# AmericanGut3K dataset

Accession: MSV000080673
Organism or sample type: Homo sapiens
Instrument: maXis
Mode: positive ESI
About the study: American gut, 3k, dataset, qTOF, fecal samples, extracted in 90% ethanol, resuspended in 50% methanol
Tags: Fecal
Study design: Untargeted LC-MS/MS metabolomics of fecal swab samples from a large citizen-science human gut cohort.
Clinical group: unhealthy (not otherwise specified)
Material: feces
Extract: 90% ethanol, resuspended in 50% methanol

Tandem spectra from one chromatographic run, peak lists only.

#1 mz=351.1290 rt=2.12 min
101.0939 10
106.0646 43
107.0664 18
148.0770 68
149.0810 15
176.0679 24
177.0742 8
193.0976 100
194.1062 19
203.0867 9
228.8321 8
230.9179 10
263.0932 9
264.0712 10
264.0966 13
265.0964 8
272.1336 9
292.0988 28
297.0486 8
321.1815 13
346.9691 12
349.1841 24

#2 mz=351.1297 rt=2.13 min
84.0791 3
106.0642 37
107.0663 7
133.0628 6
148.0756 32
149.0745 3
159.0384 6
169.0967 3
176.0672 19
177.0701 3
186.9991 3
189.0803 4
193.0965 100
194.1054 6
229.1133 3
239.1522 3
264.0954 14
265.0964 5
292.0965 12
293.0898 6
304.0810 3
317.1570 4

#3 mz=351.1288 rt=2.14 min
81.0318 3
101.0945 4
103.0708 6
106.0649 28
107.0679 10
120.0798 5
133.0587 7
148.0754 63
159.0409 5
168.9377 3
176.0693 34
191.9502 4
193.0961 100
194.0997 21
195.1310 5
200.1711 3
220.1045 4
264.0995 50
265.1038 10
292.0928 14
312.0852 4
328.9997 3

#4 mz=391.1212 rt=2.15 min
126.0929 10
144.0970 9
160.0350 9
167.0981 10
211.1000 10
215.0706 13
259.0681 19
267.0657 15
293.1201 11
295.0429 11
329.1223 100
335.1045 17
336.1009 9
347.1324 72
348.1368 16
348.7007 11
354.1736 9
356.0826 11
373.1121 21
382.0076 13
386.4400 9
391.1268 28

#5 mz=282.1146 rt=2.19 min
110.0696 47
110.1042 3
122.0705 13
123.0790 86
124.0858 100
125.0893 6
126.9645 3
137.0848 3
139.0998 9
144.0462 5
162.1029 4
163.0985 3
196.1079 3
205.1167 3
219.1209 4
221.1461 6
223.1041 4
232.0707 3
253.1107 12
254.1171 3
255.1087 4
282.1125 29

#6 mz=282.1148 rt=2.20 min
110.0706 56
123.0784 100
124.0858 90
125.0890 12
134.0681 2
137.0791 3
139.0978 4
140.1068 2
144.0483 4
173.0920 2
189.1086 2
204.1087 4
219.1253 3
221.1401 15
222.1411 2
249.1338 3
251.0954 2
253.1090 12
254.1185 4
264.1051 5
282.1144 25

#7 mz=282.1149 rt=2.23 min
110.0704 57
111.0732 3
122.0709 2
123.0786 100
124.0862 99
125.0885 8
137.0812 4
144.0483 3
204.1121 3
221.1384 14
222.1411 2
223.1012 3
249.1339 4
253.1114 18
254.1181 5
282.1140 27

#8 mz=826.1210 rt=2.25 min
132.0875 4
146.0583 3
160.0808 2
186.9637 2
188.0696 19
205.0962 47
206.0985 6
323.6880 2
351.9612 2
414.9633 2
455.9860 3
475.9826 3
513.5823 2
532.6266 3
534.1773 2
540.0022 3
542.1987 3
622.0299 100
622.9788 2
623.0225 12
624.0402 3
633.5712 2

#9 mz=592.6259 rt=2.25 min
96.0404 5
110.0709 8
123.0791 30
124.0859 44
137.0859 5
174.1024 9
203.0436 5
204.1236 5
222.1454 5
247.9354 7
253.1115 6
254.0811 6
282.1154 100
283.1155 8
329.9539 6
356.9915 7
419.0810 5
425.0450 6
437.1785 6
563.2140 26
564.2133 21
576.1927 5

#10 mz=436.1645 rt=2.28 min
122.0729 26
123.0766 22
133.0688 11
139.0977 21
186.0910 8
196.7631 8
228.1297 8
242.2333 7
243.0980 9
243.1269 9
250.0998 7
257.0731 11
262.1309 8
282.0781 12
292.0550 8
317.2141 8
326.1349 9
366.1571 8
370.9932 8
382.0110 10
391.0901 7
436.1644 100

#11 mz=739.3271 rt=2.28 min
141.0714 10
173.0915 13
213.0900 9
229.0636 10
235.1202 12
243.1748 12
247.0929 8
276.1278 8
365.4071 14
391.1376 9
399.1839 13
452.0341 10
453.0078 8
455.2089 10
462.1880 11
486.1026 9
496.2393 14
511.2228 9
525.1851 8
529.5975 8
649.2725 8
739.3230 100

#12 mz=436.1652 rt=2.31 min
108.0829 7
122.0705 17
123.0817 13
125.0325 5
137.0899 6
139.1007 6
141.0150 5
144.0310 7
147.0239 5
159.0733 5
177.0615 7
208.0112 5
217.0664 5
256.1149 6
263.1554 5
275.0432 5
281.1109 6
288.1028 5
361.0850 5
374.1080 5
402.1043 4
436.1625 100

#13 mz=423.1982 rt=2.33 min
89.1050 7
100.0766 7
106.0636 12
117.0998 11
147.0939 6
175.0835 7
190.0651 13
217.0518 5
217.0721 9
230.1281 5
235.0829 48
235.1230 7
264.1064 6
276.1302 8
292.0999 9
292.1449 6
308.1910 5
376.1671 6
405.1893 8
406.1623 5
421.1025 6
423.1973 100

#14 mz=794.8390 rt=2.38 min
166.8646 21
233.0676 14
297.9344 15
372.4180 15
397.8530 14
411.8293 18
474.9302 15
478.9876 14
503.7943 14
524.8884 14
528.8740 16
529.8773 12
551.6976 11
652.7951 31
652.8356 24
656.7963 12
730.8763 14
731.3831 19
740.4119 12
741.9011 15
791.3958 13
794.8416 100

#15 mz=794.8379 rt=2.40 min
308.9547 7
411.8367 8
422.8643 10
423.7217 6
457.9474 7
473.9362 7
485.7896 10
495.7682 6
503.8106 13
518.8369 6
524.8690 7
528.8660 8
542.8649 9
583.8627 7
602.8248 6
605.7324 7
626.7738 6
652.7924 24
656.7763 9
730.8632 6
731.4181 7
794.8390 100

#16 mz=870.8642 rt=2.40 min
169.0430 8
210.9621 8
218.0931 11
219.0957 8
450.9650 9
451.8273 9
464.8737 9
522.8439 8
528.8670 9
563.7401 9
600.3945 10
617.8375 8
652.7941 30
663.3718 10
730.8866 8
775.8976 10
788.3554 9
792.4097 16
794.8445 100
795.3412 55
795.8387 8
867.8958 9

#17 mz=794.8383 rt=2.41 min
301.9324 7
388.1884 5
467.7886 6
485.8009 7
509.8256 6
528.8709 8
529.8704 6
605.7476 6
628.3210 8
645.0313 7
652.7819 18
652.8108 13
655.3540 7
667.9365 6
675.5576 7
730.8727 14
731.3701 11
731.8911 6
749.8458 6
766.3629 6
787.3721 8
794.8398 100

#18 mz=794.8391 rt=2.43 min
244.0556 11
297.8748 11
301.9281 10
357.8922 11
411.8663 14
417.0161 13
419.0700 11
460.7423 10
485.7994 12
510.8119 9
534.8354 12
615.8923 10
652.7964 34
653.7903 17
664.3303 10
684.8606 10
716.9534 12
721.8811 10
730.8842 33
731.3828 13
791.3754 9
794.8337 100

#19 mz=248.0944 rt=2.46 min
84.0837 3
87.0261 9
98.0587 9
99.0470 7
107.0514 3
116.0713 19
122.0707 4
131.0465 3
132.0310 4
138.0509 3
142.9822 4
147.0732 3
149.0821 3
158.0946 3
160.0245 3
184.0776 5
185.0643 6
195.0491 4
202.1008 4
216.0630 4
229.1252 3
248.0948 100

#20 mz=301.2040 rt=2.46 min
89.0591 41
90.0616 3
133.0853 33
134.0848 3
177.1105 18
239.1448 4
283.1751 100
284.1773 17
285.1722 3

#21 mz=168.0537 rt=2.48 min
84.9591 3
102.9680 4
109.0296 4
112.0217 6
116.9613 4
118.0631 8
120.9789 4
122.0317 3
125.9856 4
126.0426 6
139.0518 28
142.0250 7
144.9931 4
146.9632 6
148.0571 12
149.0222 8
149.0984 6
151.0975 4
151.1108 4
163.0228 4
168.0539 100

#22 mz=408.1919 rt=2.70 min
349.1831 50
350.1827 5
406.2326 4
408.1906 100

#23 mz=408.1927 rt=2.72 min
160.0423 4
324.1362 4
349.1837 57
350.1866 10
406.2321 3
408.1924 100

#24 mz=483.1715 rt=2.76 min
106.0646 30
128.0523 13
134.0603 6
147.0917 13
151.0862 6
160.0426 9
174.0582 27
175.0867 14
189.0676 7
191.0850 13
220.1093 9
248.1033 12
261.1039 6
264.0976 8
279.1170 8
307.1104 24
324.1375 100
325.1400 17
326.1376 6
350.1174 21
438.1815 17
483.1738 20

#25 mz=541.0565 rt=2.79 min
116.0276 2
156.0102 54
157.0170 4
271.0318 100
272.0312 13
273.0306 9

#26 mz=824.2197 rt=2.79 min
100.0727 7
106.0638 13
117.1027 7
128.0510 7
160.0420 8
174.0603 12
175.0856 6
248.1317 10
276.1336 20
307.1157 13
320.1255 6
324.1357 72
333.0867 8
350.1108 6
430.1389 10
438.2157 11
466.2126 20
467.2222 5
510.1955 6
554.1903 100
555.1995 32
556.2000 8

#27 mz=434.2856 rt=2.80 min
89.0588 43
133.0850 42
134.0900 3
177.1119 24
221.1385 6
327.2045 3
371.2259 3
415.2527 100
416.2563 22
417.2616 3
432.2802 36
434.2867 3

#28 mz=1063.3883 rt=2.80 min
147.0922 4
174.0570 6
175.0879 3
191.0843 6
248.1385 10
276.1340 10
278.1288 3
307.1109 8
324.1371 59
325.1414 9
350.1156 9
438.2166 8
439.2216 6
448.2037 3
466.2126 22
467.2159 4
510.2002 100
511.2064 38
512.2074 9
513.1991 4
554.1917 9
555.1882 5

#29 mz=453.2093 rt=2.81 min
393.2088 13
394.2113 2
451.2149 100

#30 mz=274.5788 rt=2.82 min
75.0256 100
92.0491 35
99.0547 38
99.0908 60
115.0851 76
132.0787 47
147.0880 64
171.0440 47
176.1018 44
182.0768 54
188.0681 87
189.0512 82
208.0299 44
209.0932 38
218.0737 39
220.1130 39
226.0373 48
239.0836 96
243.0419 41
249.0571 74
252.1061 36
263.0711 50

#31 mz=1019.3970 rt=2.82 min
132.0843 2
174.0578 5
175.0860 5
192.0897 3
246.1572 2
248.1416 8
276.1342 10
277.1334 3
307.1083 11
324.1385 49
325.1385 10
350.1172 7
438.2169 14
439.2184 5
448.1983 6
466.2076 16
467.2121 7
468.2142 3
510.2027 100
511.2062 22
512.1996 12
535.2655 2

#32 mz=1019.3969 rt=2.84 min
101.1094 3
140.0692 2
174.0580 6
175.0835 4
191.0891 6
248.1394 6
276.1042 3
276.1348 13
277.1364 4
307.1119 14
324.1344 62
325.1376 14
350.1175 4
438.2164 13
439.2184 7
448.2126 4
466.2089 27
510.0993 6
510.2036 100
511.2077 26
512.1982 9
513.2062 3

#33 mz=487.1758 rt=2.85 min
160.0419 2
189.1100 3
192.0469 2
206.9897 3
225.0955 3
233.0660 3
256.3019 3
263.0424 2
265.0751 2
266.0764 2
285.1539 2
287.1371 3
305.7325 2
316.7258 3
321.0446 3
328.1352 2
350.0685 2
371.1670 2
429.1699 24
430.1723 4
484.1567 4
487.1741 100

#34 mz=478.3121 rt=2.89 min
87.0432 3
89.0587 50
90.0621 2
133.0851 48
134.0889 4
177.1114 20
221.1376 8
265.1628 3
371.2306 3
415.2547 3
459.2805 100
460.2828 25
461.2853 7
476.3066 50
478.3157 4

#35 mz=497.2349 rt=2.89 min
128.0695 2
134.0923 2
189.0934 3
203.0777 2
213.1646 2
216.1110 2
231.0324 2
259.1132 2
276.1188 2
284.0958 3
304.1023 3
320.1622 2
337.0735 2
341.1667 2
377.1373 2
398.1287 2
437.2423 10
438.2323 2
449.1920 2
476.2076 2
495.2404 55
497.2334 100

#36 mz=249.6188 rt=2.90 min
91.0581 27
139.0526 36
145.0151 76
161.0651 52
163.0293 38
180.0998 16
181.0376 17
183.0798 32
188.0680 16
189.0475 17
196.0796 20
205.0918 71
207.0503 76
208.0924 59
209.0951 17
219.1046 20
227.1018 100
229.1001 18
231.0369 23
231.1608 18
233.0697 71
234.0702 16

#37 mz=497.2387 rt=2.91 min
437.2365 11
495.2408 100
497.2426 5

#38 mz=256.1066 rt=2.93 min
89.0568 11
115.0131 14
115.0876 11
132.0775 10
161.0678 25
163.0303 23
168.0494 19
173.0756 11
174.0722 11
181.0599 9
183.0751 41
187.2257 14
196.0876 27
205.0898 29
207.0469 12
218.0961 9
221.0731 11
224.0207 11
233.0708 10
235.0945 18
249.0992 10
256.1060 100

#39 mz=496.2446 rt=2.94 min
160.0421 3
182.0803 3
189.0881 5
437.2354 46
438.2401 10
439.2392 3
496.2451 100

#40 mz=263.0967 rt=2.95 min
79.0517 5
111.0215 5
126.0440 11
133.0347 5
145.0177 5
146.0372 7
147.0436 7
148.0556 8
151.0267 5
161.0636 14
168.0542 27
181.0607 6
183.0759 8
190.0703 8
203.0763 20
205.0878 5
212.0781 8
225.0884 27
234.0924 18
240.0961 8
242.0916 4
263.0970 100

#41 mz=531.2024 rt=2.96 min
116.0770 3
117.1030 2
140.0690 2
182.0797 3
209.0456 3
211.0637 2
258.1287 3
260.1785 2
283.0074 2
311.1251 2
351.0872 2
388.1769 3
405.2103 3
433.1996 3
473.1986 38
474.2014 4
475.1917 2
486.2598 2
494.4315 3
511.1807 4
529.2382 3
531.2039 100

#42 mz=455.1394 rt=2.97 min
100.0366 5
106.0625 26
122.0694 37
149.0820 5
158.0594 5
160.0435 100
210.0452 5
219.1145 6
220.1133 8
230.1133 7
253.1120 7
260.1067 6
264.0972 10
265.0957 7
315.0966 9
333.0887 11
376.1212 16
402.1277 45
403.1336 12
404.1171 14
442.0805 5
455.1345 7

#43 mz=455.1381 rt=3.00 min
106.0637 42
114.0366 21
122.0693 25
123.0780 10
132.0407 14
133.0644 11
146.0666 6
160.0422 100
161.0438 8
177.0887 6
253.1133 7
264.0988 14
281.1103 10
284.1282 10
315.0949 16
333.0873 20
334.0909 9
376.1235 20
402.1269 26
403.1387 13
404.1335 7
434.1948 9

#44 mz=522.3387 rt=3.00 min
87.0442 3
89.0589 44
90.0618 2
131.0686 3
133.0851 43
134.0888 2
177.1116 16
221.1356 4
265.1609 2
309.1921 4
327.2004 3
353.2188 3
415.2566 3
459.2779 3
503.3055 100
504.3103 18
505.3037 4
520.3321 78
522.3363 5

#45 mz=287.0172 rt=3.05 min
92.0475 13
108.0446 26
110.0616 8
124.9531 7
130.0127 7
154.0255 5
155.0448 12
156.0099 100
157.0130 8
158.0052 6
168.0542 9
177.1153 8
180.9520 5
199.1529 5
203.0783 8
221.1322 6
226.0875 5
234.0897 18
247.1063 11
285.0158 17
285.1088 37
287.0146 38

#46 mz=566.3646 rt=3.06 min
87.0431 3
89.0588 32
131.0692 2
133.0847 34
134.0886 3
177.1119 15
178.1142 3
221.1374 5
265.1628 3
327.2005 2
547.3325 70
548.3342 19
549.3417 3
564.3588 100
566.3654 5

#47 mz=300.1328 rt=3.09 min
119.0444 10
126.0411 8
133.0307 7
146.0374 10
159.0440 10
163.0296 18
168.0509 22
189.0479 9
193.1010 11
200.1266 7
207.0480 8
210.8540 6
218.1313 7
227.1023 7
247.1078 14
249.0736 7
269.1220 16
277.0938 9
278.1253 17
283.1679 8
295.1049 6
300.1336 100

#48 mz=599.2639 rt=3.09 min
180.0116 4
207.0409 2
283.1236 2
290.0636 2
297.0894 15
299.0972 4
481.2701 5
482.2690 4
539.2650 27
597.2032 6
597.2723 100
599.2665 23

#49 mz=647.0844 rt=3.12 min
125.0143 28
152.0254 43
169.0048 44
171.0029 14
182.0965 11
184.1108 13
187.0570 16
198.0309 57
201.0700 12
215.0737 11
356.0878 20
384.0819 19
402.0938 100
403.0936 23
404.0883 34
597.0997 30
598.1069 24
599.1136 62
600.1180 20
601.1126 26
602.1177 11
647.0835 63

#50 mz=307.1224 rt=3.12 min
103.0375 17
125.0164 17
133.0824 13
136.0751 38
141.0066 12
144.0774 30
146.0402 20
152.0230 16
154.0567 16
159.0490 13
164.0709 100
168.0526 28
169.0067 16
177.0424 12
181.0594 17
182.0795 50
188.0989 14
198.0303 50
225.0895 12
233.0640 16
305.1589 13
307.1248 62

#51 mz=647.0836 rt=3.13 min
152.0258 17
169.0051 31
171.0014 10
182.0963 12
198.0314 47
200.0305 10
214.0710 10
243.0955 10
356.0861 17
384.0823 15
400.0782 13
402.0924 92
403.0958 18
404.0898 24
581.1077 10
597.1008 50
598.1080 24
599.1120 77
600.1150 37
601.1127 56
629.0764 11
647.0834 100

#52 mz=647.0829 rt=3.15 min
141.0089 15
152.0246 24
169.0037 26
169.1021 17
182.0941 14
198.0314 53
339.0771 14
384.0783 22
402.0940 100
403.0970 17
404.0872 38
466.1722 15
581.1075 17
597.1050 49
598.0956 15
599.1116 57
600.1108 43
601.1077 40
644.0098 37
644.2897 17
645.2918 15
647.0779 56

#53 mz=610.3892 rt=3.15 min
87.0440 4
89.0588 26
133.0848 33
175.0957 2
177.1110 11
221.1380 5
265.1674 4
591.3560 34
592.3630 11
593.3605 6
608.3863 100
610.3903 7

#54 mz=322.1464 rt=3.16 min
130.0635 14
139.0535 9
155.0455 20
155.0873 7
159.0470 11
163.0363 11
164.0676 10
166.0911 7
168.0510 25
169.0092 15
170.1179 8
174.0705 8
181.0605 8
189.0675 12
193.0331 7
195.0985 10
198.0278 8
229.1308 8
268.0562 7
277.0936 13
302.1523 11
322.1447 100

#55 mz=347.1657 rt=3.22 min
86.0595 2
89.0585 5
90.0563 2
91.8587 2
93.0689 3
151.0305 2
162.0543 3
166.0856 3
175.0967 2
188.0365 2
191.0917 3
194.0459 2
203.1314 3
204.9970 2
222.1436 2
240.0397 2
247.1189 2
269.1399 2
303.0816 2
307.1615 2
345.1524 3
347.1673 100

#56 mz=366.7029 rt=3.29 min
89.0573 79
103.0404 79
115.0707 57
128.8907 36
133.0535 38
133.0820 58
144.0793 33
147.1916 36
151.0657 55
155.0456 45
166.0901 39
173.0871 48
177.1092 100
182.0944 36
188.1046 94
204.0802 36
232.1267 98
235.1227 43
254.1416 51
275.1446 50
358.1977 43
358.6960 33

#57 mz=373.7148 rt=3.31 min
84.0896 8
89.0587 57
103.0403 12
133.0837 62
144.0767 100
151.0651 11
155.0062 8
159.1034 13
166.0911 62
173.0776 12
177.1147 15
188.1035 29
191.9558 11
200.1335 7
210.1143 12
227.0492 7
230.1385 9
232.1326 19
261.1355 24
278.1276 8
349.0003 9
362.2299 12

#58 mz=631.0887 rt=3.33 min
125.0149 8
140.0217 7
152.0268 26
154.0229 6
169.0038 22
170.0363 16
171.0030 6
189.0723 10
198.0302 68
200.0285 22
214.0689 8
216.0865 13
340.0920 8
384.0794 28
386.0983 100
387.1023 32
388.0948 27
416.0563 10
434.0643 75
435.0722 10
436.0569 14
631.0870 21

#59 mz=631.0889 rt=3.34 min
141.0117 6
143.0878 8
152.0234 17
169.0046 36
170.0354 7
170.9961 5
198.0307 81
200.0300 13
214.0673 6
216.0891 6
340.0914 6
342.0980 5
350.1096 5
369.1223 6
384.0704 13
386.0989 100
387.0976 22
388.0928 35
434.0632 48
435.0660 15
436.0637 12
631.0860 24

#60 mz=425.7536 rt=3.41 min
87.0420 23
89.0583 100
133.0843 66
140.0254 12
144.0788 26
164.1030 12
166.0909 44
177.1063 22
188.1053 51
210.1159 47
221.1381 23
232.1272 27
254.1399 33
276.1523 18
298.1784 12
403.2124 15
406.2511 18
407.2515 13
415.2529 18
417.2358 68
417.7444 22
423.0781 17

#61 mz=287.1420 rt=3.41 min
125.0669 7
126.0918 11
138.0869 12
143.0814 16
150.0255 8
154.1088 10
155.1169 25
156.0153 7
170.0640 36
171.0683 17
180.0406 8
187.0656 14
189.0538 9
200.0730 28
209.0780 7
214.1046 9
217.0510 10
218.0765 8
219.0917 8
226.0417 8
269.1249 12
287.1414 100

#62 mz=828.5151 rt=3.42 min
87.0446 12
89.0580 29
90.0619 5
131.0623 7
133.0849 26
177.1069 7
260.0549 5
265.1647 6
273.1740 6
295.0818 7
324.0743 7
468.5315 6
542.2638 8
549.1957 5
556.0875 5
584.8297 6
595.3430 5
723.1660 9
811.4802 8
811.5172 11
825.3984 9
828.5205 100

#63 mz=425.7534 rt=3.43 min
89.0580 63
133.0842 100
140.0270 11
144.0760 20
155.0991 12
166.0889 36
177.1117 38
188.1011 24
210.1186 23
221.1376 25
232.1260 18
241.1290 11
254.1395 21
265.1648 19
373.2151 11
392.0935 19
406.2438 11
406.7511 14
417.2426 56
418.2372 13
423.0769 17
425.7550 20
